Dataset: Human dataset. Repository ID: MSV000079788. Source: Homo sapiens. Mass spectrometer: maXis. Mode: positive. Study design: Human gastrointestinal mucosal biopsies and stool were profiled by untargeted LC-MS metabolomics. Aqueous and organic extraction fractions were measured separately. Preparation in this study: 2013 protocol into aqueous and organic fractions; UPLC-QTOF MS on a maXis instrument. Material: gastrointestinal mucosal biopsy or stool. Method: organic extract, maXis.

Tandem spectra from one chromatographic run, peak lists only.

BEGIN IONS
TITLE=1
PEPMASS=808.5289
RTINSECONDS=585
146.9733 480
184.0619 999
185.0653 85
603.4904 152
604.4993 94
625.4746 319
626.4780 131
749.4584 241
750.4640 123
808.5287 370
END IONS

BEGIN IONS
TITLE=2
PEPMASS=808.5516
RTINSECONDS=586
146.9770 482
184.0674 999
603.5107 133
604.5143 66
625.4929 294
626.4982 121
749.4784 271
750.4838 79
808.5521 346
END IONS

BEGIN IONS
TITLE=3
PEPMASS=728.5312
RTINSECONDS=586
95.0831 50
109.0965 75
121.0965 48
135.1131 67
149.1291 52
155.0042 57
184.0676 116
263.2280 74
294.3044 123
306.2689 41
307.2882 116
308.2879 64
310.3045 42
337.2618 999
338.2654 251
339.2772 418
340.2827 98
365.2966 74
367.3053 42
390.2607 69
392.2787 203
393.2744 47
564.5135 46
587.5108 66
589.5296 49
590.5299 56
591.5446 48
END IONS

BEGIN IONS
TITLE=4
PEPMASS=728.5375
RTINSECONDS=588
95.0815 42
107.0826 59
109.0979 116
121.0981 47
123.1134 74
135.1135 52
139.1061 63
149.1280 72
155.0053 44
163.1481 48
184.0691 245
189.1610 45
245.2237 57
247.2368 55
263.2337 76
265.2458 67
289.2760 46
294.3076 141
306.2658 55
307.2919 175
308.2919 72
337.2647 999
338.2667 279
339.2795 708
339.3362 45
340.2849 147
365.2871 46
390.2672 62
392.2787 355
393.2829 124
466.3139 105
587.5218 112
588.5267 46
589.5356 130
591.5471 59
723.4739 44
END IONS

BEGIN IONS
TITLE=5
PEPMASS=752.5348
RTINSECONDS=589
105.0667 55
120.9644 53
133.0981 67
146.9767 47
149.1278 49
171.1118 72
173.1248 53
176.9867 41
184.0687 999
185.0711 141
186.0737 65
189.1621 41
203.1757 62
269.2158 57
294.3056 106
307.2908 86
308.2964 58
330.2721 65
337.2638 76
339.2845 45
361.2638 470
362.2649 250
363.2729 105
392.2821 117
466.3179 70
578.5015 83
613.5315 240
613.5977 53
697.4525 49
707.4775 45
709.4893 61
END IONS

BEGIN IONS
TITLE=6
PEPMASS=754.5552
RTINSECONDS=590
95.0850 44
109.0984 93
124.9988 86
133.0984 60
145.0998 81
146.9768 47
169.1911 48
173.1271 47
175.1476 59
183.2090 46
184.0697 999
203.1766 105
269.2192 57
279.2679 48
294.3135 91
295.3158 43
307.2878 186
330.2704 59
336.3180 42
337.2663 168
339.2784 83
361.2662 436
362.2692 88
363.2762 96
364.2931 53
365.2939 41
390.2999 49
392.2825 196
551.4944 44
611.5267 98
613.5404 276
614.5449 80
617.5717 69
697.4684 43
698.4685 47
709.4892 46
END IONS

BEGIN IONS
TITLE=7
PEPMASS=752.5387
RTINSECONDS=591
117.0669 66
129.0645 49
133.0969 160
146.9795 51
147.1183 64
149.1273 111
171.1117 63
184.0688 999
185.0720 174
187.1397 59
203.1741 124
204.1814 52
213.1563 59
245.2214 48
269.2242 59
287.2283 71
307.2918 132
330.2679 73
337.2648 92
340.2880 62
361.2651 454
362.2738 158
363.2751 56
392.2834 288
393.2860 77
420.2996 50
577.4982 96
578.5199 92
611.5272 78
612.5217 67
613.4492 55
613.5442 286
614.5391 61
707.4824 56
710.4909 53
749.5944 98
END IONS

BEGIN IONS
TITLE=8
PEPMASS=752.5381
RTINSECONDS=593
95.0809 72
97.0642 58
109.0981 63
119.0824 139
121.1040 95
146.9794 74
161.1252 66
169.0922 58
171.1136 80
175.1077 69
175.1472 58
176.1482 64
184.0698 999
185.0748 157
201.1557 121
203.1730 54
266.2730 58
269.2194 74
294.3092 115
307.2923 124
308.2971 53
337.2614 188
361.2650 447
362.2679 143
363.2782 104
365.2989 85
392.2831 137
466.3154 67
577.5046 64
578.5024 116
611.5197 83
613.5413 322
614.5401 166
749.5917 67
750.5451 71
750.5950 54
END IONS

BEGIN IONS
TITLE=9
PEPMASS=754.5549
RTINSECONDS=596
95.0832 44
121.1006 67
124.9987 42
135.1121 79
149.1287 64
171.1135 40
184.0704 999
189.1597 59
203.1766 70
269.2188 62
307.2944 68
331.2702 44
332.2831 54
337.2657 142
338.2661 49
339.2838 60
361.2658 492
362.2688 75
363.2775 55
392.2814 218
393.2790 47
611.5237 57
613.5433 170
614.5462 80
END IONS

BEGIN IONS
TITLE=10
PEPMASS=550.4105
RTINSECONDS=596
98.9808 103
104.1026 78
129.0547 84
155.0079 135
158.9921 76
173.0157 97
175.0926 86
179.1772 74
184.0702 135
187.0361 78
198.0482 83
199.1183 110
200.1265 94
226.0069 88
240.0911 88
241.0684 80
246.0160 87
253.1415 90
267.0891 98
289.1341 80
334.1971 78
335.6882 79
338.0121 79
339.0434 82
359.2423 90
378.4027 999
379.4034 177
391.2712 95
393.2167 83
396.4122 416
397.4202 131
445.3492 88
459.2483 80
478.3249 78
506.3477 194
550.4108 278
END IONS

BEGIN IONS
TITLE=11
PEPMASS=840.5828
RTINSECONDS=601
155.0086 51
174.1451 41
184.0767 999
185.0790 101
580.5338 44
652.5522 69
655.5737 235
656.5774 181
778.6108 47
779.6333 51
836.6356 45
837.7009 62
840.5818 51
END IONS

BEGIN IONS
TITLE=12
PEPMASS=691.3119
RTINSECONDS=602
161.0951 55
163.1502 51
166.0933 77
167.0322 53
181.1579 69
184.0717 151
198.0520 60
206.1649 71
208.0701 76
262.0016 68
285.2762 63
307.2302 79
313.2702 70
353.1760 64
361.2795 64
406.9442 63
422.8145 63
428.0953 53
429.3094 53
446.3111 58
471.1502 52
476.3029 53
494.2375 66
505.3646 53
525.1124 68
571.4406 68
595.4700 55
624.1190 53
627.4854 70
635.2546 82
640.0096 52
653.5731 59
671.3386 83
689.1851 54
689.4852 52
691.3098 999
END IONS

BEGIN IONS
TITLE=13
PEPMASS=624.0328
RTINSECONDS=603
455.9883 55
477.9904 73
540.0053 149
558.0175 61
622.0291 999
624.0330 46
END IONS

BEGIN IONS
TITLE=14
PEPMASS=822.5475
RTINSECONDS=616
124.9972 48
146.9786 68
184.0707 999
185.0724 96
186.0761 66
639.4879 155
761.4645 46
763.4783 104
764.4894 57
765.4774 44
820.6119 58
822.5484 106
END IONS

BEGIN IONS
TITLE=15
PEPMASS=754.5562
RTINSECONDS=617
107.0839 42
119.0826 42
121.0980 44
123.1169 49
125.0015 58
146.9796 68
147.1132 41
161.1319 43
163.1443 44
164.0086 51
177.1528 45
184.0705 999
185.0745 63
203.1767 62
294.3121 111
306.2699 59
307.2910 93
312.3175 41
319.1872 42
337.2672 125
339.2834 67
361.2666 391
362.2699 115
363.2828 122
392.2826 190
393.2869 60
551.4961 61
573.4661 49
611.5286 41
613.5403 187
614.5452 58
617.5724 43
END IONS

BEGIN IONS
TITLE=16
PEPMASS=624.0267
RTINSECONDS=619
477.9839 69
539.9988 133
558.0095 62
622.0231 999
END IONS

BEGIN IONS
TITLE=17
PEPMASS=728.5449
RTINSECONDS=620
95.0819 59
97.0628 46
109.0991 80
121.1008 45
135.1155 69
155.0088 46
163.1479 84
165.1599 46
177.1570 49
184.0705 265
265.2518 53
289.2849 49
292.2896 64
295.3120 118
307.2923 135
308.2922 61
337.2671 999
338.2720 217
339.2821 440
340.2892 112
365.3010 81
390.2728 58
392.2839 272
393.2876 68
460.2741 53
587.5278 87
589.5494 119
590.5491 55
END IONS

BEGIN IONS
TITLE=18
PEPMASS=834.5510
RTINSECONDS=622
64.0579 42
107.0793 40
111.1089 41
138.0501 44
146.9751 343
164.9876 48
184.0649 999
187.0765 51
368.1313 41
446.9011 44
456.5501 49
489.2084 46
522.2697 46
577.4850 41
603.5113 49
629.5176 139
648.5692 44
649.4788 114
651.4937 160
652.0108 41
652.2240 45
652.4967 83
652.5567 49
653.4894 57
654.5835 90
655.4564 44
690.4128 41
695.5145 40
773.4733 91
775.4866 147
776.4857 46
776.5424 93
777.4812 56
779.4189 42
779.5647 48
834.5504 259
END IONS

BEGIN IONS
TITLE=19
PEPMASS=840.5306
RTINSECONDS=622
95.0802 40
111.1102 47
137.1253 49
146.9789 63
184.0648 999
185.0690 90
186.0649 49
305.9709 46
315.2554 51
341.2841 74
341.3278 56
493.3640 43
579.5089 49
637.5189 41
653.5125 49
654.5119 55
654.5664 42
655.4628 56
655.5328 258
656.4664 47
656.5336 160
657.4835 42
657.5323 110
658.5521 48
778.5737 43
779.4507 40
781.4431 46
783.4772 54
784.4865 44
837.5818 53
838.5005 49
838.6442 54
END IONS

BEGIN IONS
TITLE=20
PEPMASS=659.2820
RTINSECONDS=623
133.0767 18
135.1126 16
138.0548 20
138.9554 15
146.0855 17
149.1259 17
152.0161 22
161.0902 20
165.0166 21
168.1077 16
175.1091 20
184.0623 31
185.0033 16
185.0680 17
188.0955 20
197.0344 29
204.0728 43
238.0651 16
264.2751 15
276.0947 17
298.1067 16
317.1887 18
322.0927 20
333.1844 22
336.1589 24
349.0647 18
376.0064 16
421.7551 19
479.2234 16
485.9303 17
512.4808 16
531.3751 16
604.7967 16
657.1084 16
657.2627 19
659.2824 999
END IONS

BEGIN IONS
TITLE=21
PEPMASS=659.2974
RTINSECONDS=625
105.0682 49
124.9953 51
129.0929 46
138.0469 43
144.1063 41
163.1362 37
168.0625 48
169.0767 41
175.0025 44
179.0381 36
182.0856 39
184.0671 183
197.0694 43
206.0883 41
244.9432 38
260.0548 40
265.2670 57
274.0781 42
275.1141 41
282.0912 37
295.1657 39
339.0626 38
354.1817 43
366.1363 37
371.1395 43
383.2102 40
391.2717 41
433.2511 37
449.3009 37
488.2749 36
577.3394 36
583.3776 37
601.5345 44
645.0131 37
657.3867 41
659.2958 999
END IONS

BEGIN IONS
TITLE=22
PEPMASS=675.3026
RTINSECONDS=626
105.1089 28
129.1042 22
140.0692 21
143.0681 23
163.1061 21
166.0564 22
173.0940 21
184.0694 51
189.0038 23
192.0933 22
201.1060 20
202.1164 21
210.1121 21
221.1089 36
265.1262 22
287.1128 21
311.1346 20
313.2730 20
317.1555 20
336.0085 23
352.0263 26
367.1931 31
393.1328 20
407.1875 21
418.9275 22
434.1282 22
478.3120 23
516.6136 20
522.7444 20
529.3366 20
619.3872 23
643.2813 63
644.2799 25
645.2862 21
656.3214 20
675.3030 999
END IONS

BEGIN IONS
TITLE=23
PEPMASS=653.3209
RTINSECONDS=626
161.0326 56
162.0948 30
167.0466 40
184.0703 101
201.1290 30
215.1408 52
225.0627 48
233.1546 30
241.0537 60
245.0783 33
254.9688 34
256.0838 31
281.1342 38
282.1865 31
285.0989 30
297.1180 30
298.1187 38
311.1285 50
322.1128 31
335.0455 33
337.1875 97
337.2411 31
342.9375 36
349.1907 31
353.1912 46
367.1959 115
368.2057 38
385.2037 56
391.0986 33
447.1555 54
478.9861 31
564.9657 32
597.2605 100
616.6842 31
638.3399 30
653.3223 999
END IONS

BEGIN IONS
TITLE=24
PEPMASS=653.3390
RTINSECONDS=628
125.0074 155
151.0180 121
155.1001 134
161.0932 121
163.1102 142
166.0863 116
169.0996 134
184.0739 571
185.0128 136
221.9873 138
226.9277 136
227.0886 118
239.0447 116
241.0959 127
255.0737 129
257.1509 138
262.0992 121
267.1694 134
275.0898 125
280.0839 142
321.8999 142
329.6961 149
335.0776 121
343.1155 140
353.1934 118
359.2097 123
361.0392 116
367.2142 276
385.2106 149
439.3234 131
447.1652 149
464.1071 125
516.8075 123
541.2010 164
597.2760 405
653.3437 999
END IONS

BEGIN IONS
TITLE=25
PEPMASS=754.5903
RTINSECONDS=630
93.0728 56
117.0745 51
119.0874 47
120.9679 58
125.0046 85
129.0551 52
146.9887 93
147.1196 74
155.0150 56
161.1374 71
175.1536 63
184.0783 999
185.0856 101
203.1851 65
245.2307 48
253.2949 46
269.2347 60
294.3199 90
295.3271 51
309.3175 61
335.3411 55
337.2812 302
361.2828 499
362.2863 74
363.2975 285
364.2998 142
365.3103 54
392.2996 187
420.3334 48
573.5008 58
611.5596 73
613.5705 239
614.5721 142
615.5861 48
617.6074 74
697.4849 47
END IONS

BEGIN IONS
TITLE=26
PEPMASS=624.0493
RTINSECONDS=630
478.0024 51
540.0203 140
558.0306 48
622.0453 999
END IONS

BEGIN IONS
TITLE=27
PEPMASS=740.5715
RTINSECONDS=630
107.0896 40
125.0035 58
146.9864 171
184.0784 999
185.0788 43
279.2719 48
535.5244 44
559.5168 40
603.5538 50
681.5047 75
682.5085 50
683.5100 127
684.5153 69
740.5706 151
END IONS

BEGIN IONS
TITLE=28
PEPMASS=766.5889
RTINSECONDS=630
96.9653 41
123.1171 40
137.1365 46
146.9856 257
184.0789 999
185.0811 242
186.0854 110
188.1473 40
279.2774 79
279.3319 45
292.2382 43
293.3232 50
336.3412 55
361.1647 95
361.2833 65
366.1448 41
389.3145 72
406.3222 51
452.5168 42
561.5387 62
562.5463 47
565.5518 76
579.5414 52
581.4809 50
619.3766 42
627.5495 106
629.5592 56
707.5122 203
708.5143 66
711.5078 80
745.6437 44
763.6105 43
766.5901 82
END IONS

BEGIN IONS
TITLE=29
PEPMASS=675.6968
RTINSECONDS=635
111.1211 51
128.1110 42
135.1216 49
149.1375 44
163.1534 45
212.2086 42
303.3148 165
321.3263 271
322.3283 78
338.3533 999
339.3561 282
END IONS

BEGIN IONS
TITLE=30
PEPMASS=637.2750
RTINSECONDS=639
91.0521 25
133.0629 23
147.1123 76
149.1280 30
184.0651 87
213.0568 30
216.1393 29
219.1568 25
226.0277 23
227.0741 40
239.0351 32
243.1680 23
253.1864 41
255.0733 24
263.1262 27
264.2574 60
271.1933 33
272.2031 25
275.0790 23
277.1466 31
301.1268 39
316.1463 26
325.2909 26
348.9807 27
351.1520 27
364.2570 23
370.1570 26
393.0705 83
449.1261 273
450.1301 83
451.1366 25
539.4915 25
559.0421 29
581.2186 132
582.2189 33
637.2738 999
END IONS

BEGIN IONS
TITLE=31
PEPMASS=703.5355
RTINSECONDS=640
111.1115 48
184.0653 999
185.0679 95
250.2432 51
313.2579 46
339.2729 110
659.2579 83
660.2561 126
END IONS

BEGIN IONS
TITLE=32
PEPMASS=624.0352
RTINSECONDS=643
477.9905 63
540.0068 131
622.0301 999
END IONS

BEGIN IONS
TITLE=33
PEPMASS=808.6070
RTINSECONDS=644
146.9871 181
184.0800 999
603.5549 44
625.5345 92
626.5368 43
749.5306 93
808.6068 135
END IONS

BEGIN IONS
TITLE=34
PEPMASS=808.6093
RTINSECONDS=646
146.9877 183
184.0805 999
603.5521 59
625.5377 111
626.5392 40
749.5341 61
808.6094 112
END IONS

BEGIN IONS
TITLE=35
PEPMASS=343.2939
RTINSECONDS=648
109.0897 44
125.0031 142
184.0777 999
185.0817 131
189.0776 43
264.2742 690
265.2772 216
END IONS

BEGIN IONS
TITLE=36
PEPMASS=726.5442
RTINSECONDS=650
135.1156 48
146.9792 283
184.0705 342
187.0744 48
247.2366 48
263.2319 90
264.2578 42
307.2904 98
337.2660 987
338.2709 126
339.2821 270
340.2786 50
390.2759 62
392.2843 198
502.4858 73
520.5031 69
521.5005 57
542.4795 878
543.4832 517
544.4850 85
587.5237 56
589.5459 150
666.4676 999
666.5766 49
667.4734 358
668.4799 105
726.5391 236
END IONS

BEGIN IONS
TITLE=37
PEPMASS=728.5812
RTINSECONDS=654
109.1041 51
111.1223 47
121.1048 53
123.1203 46
133.1057 48
135.1215 47
146.9872 109
147.1192 44
149.1385 80
155.0206 55
184.0794 344
265.2617 66
306.2881 86
307.3088 128
308.3073 61
310.3238 59
312.3333 53
337.2853 999
337.3329 66
338.2905 223
339.2984 652
340.3018 119
390.2832 93
392.3054 225
393.3106 54
542.5058 241
543.5131 221
587.5590 76
589.5724 208
590.5769 90
591.5833 77
666.5054 135
667.5009 101
668.5064 78
725.5766 98
726.5806 138
END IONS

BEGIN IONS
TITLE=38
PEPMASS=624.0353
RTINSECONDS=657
475.9946 44
477.9926 57
540.0074 161
558.0194 48
622.0317 999
END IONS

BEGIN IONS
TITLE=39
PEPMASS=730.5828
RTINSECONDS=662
184.0765 999
185.0816 48
337.2795 331
338.2827 66
339.2954 205
340.2997 42
392.2963 56
587.5432 61
589.5635 142
590.5646 51
END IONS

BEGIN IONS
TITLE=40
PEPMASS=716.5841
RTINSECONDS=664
184.0798 999
252.2765 155
264.2762 614
265.2794 128
282.2872 101
339.2981 57
506.5089 69
518.5067 179
519.5085 107
520.5210 42
536.5164 129
537.5215 61
698.5711 53
END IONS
